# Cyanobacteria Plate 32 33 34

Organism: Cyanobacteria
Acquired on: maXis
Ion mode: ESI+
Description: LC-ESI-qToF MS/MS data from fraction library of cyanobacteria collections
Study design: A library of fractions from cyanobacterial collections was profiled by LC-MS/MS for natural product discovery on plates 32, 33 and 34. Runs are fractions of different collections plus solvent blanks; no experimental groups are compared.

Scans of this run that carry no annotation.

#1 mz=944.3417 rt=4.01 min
944.337 (9), 793.346 (16), 792.344 (45), 791.341 (100), 679.260 (5), 678.257 (9), 535.197 (8), 513.216 (8), 229.155 (5)

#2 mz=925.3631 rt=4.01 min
769.360 (33), 695.215 (17), 694.212 (44), 541.212 (60), 514.221 (32), 513.218 (93), 303.135 (16), 302.132 (58), 285.106 (43), 229.155 (100)

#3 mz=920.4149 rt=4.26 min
920.415 (25), 770.354 (22), 694.214 (31), 541.210 (27), 514.220 (22), 513.217 (65), 302.134 (37), 285.104 (40), 230.156 (16), 229.154 (100)

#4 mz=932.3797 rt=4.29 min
932.379 (100), 930.365 (27), 513.217 (45), 393.174 (16), 392.173 (24), 302.132 (45), 285.106 (56), 279.094 (20), 278.093 (28), 172.110 (23)

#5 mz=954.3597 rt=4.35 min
954.358 (100), 725.226 (5), 557.281 (5), 535.193 (11), 487.290 (6), 485.674 (5), 415.158 (5), 414.155 (9), 410.187 (5), 302.134 (6)

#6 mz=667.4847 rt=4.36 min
667.484 (100), 468.312 (7), 467.308 (15), 380.087 (7), 350.195 (6), 338.107 (6), 314.177 (6), 277.178 (7), 267.124 (7), 225.118 (6)

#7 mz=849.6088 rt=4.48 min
580.398 (26), 579.393 (100), 561.379 (10), 346.199 (9), 345.196 (17), 328.182 (9), 327.183 (65), 310.176 (27), 309.173 (62), 291.163 (41)

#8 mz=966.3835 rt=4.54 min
966.386 (18), 541.211 (34), 514.220 (32), 513.217 (100), 426.179 (22), 302.131 (53), 285.106 (38), 228.171 (79), 211.144 (28), 183.149 (48)

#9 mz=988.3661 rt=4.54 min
988.365 (32), 967.371 (6), 793.360 (6), 792.357 (21), 791.359 (44), 790.357 (100), 535.200 (10), 514.218 (16), 513.217 (11), 228.170 (18)

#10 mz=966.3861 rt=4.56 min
966.388 (31), 541.215 (40), 514.220 (31), 513.217 (100), 426.182 (33), 302.133 (35), 285.106 (29), 228.171 (77), 211.144 (28), 183.150 (54)

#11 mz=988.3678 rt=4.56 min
988.368 (13), 792.359 (16), 791.363 (39), 790.358 (100), 535.198 (7), 515.217 (8), 514.221 (9), 513.215 (19), 228.170 (14), 211.144 (8)

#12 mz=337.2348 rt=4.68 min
337.234 (100), 335.224 (9), 301.206 (5), 263.135 (4), 181.083 (7), 161.096 (6), 147.081 (7), 143.086 (4), 137.095 (7), 131.086 (4)
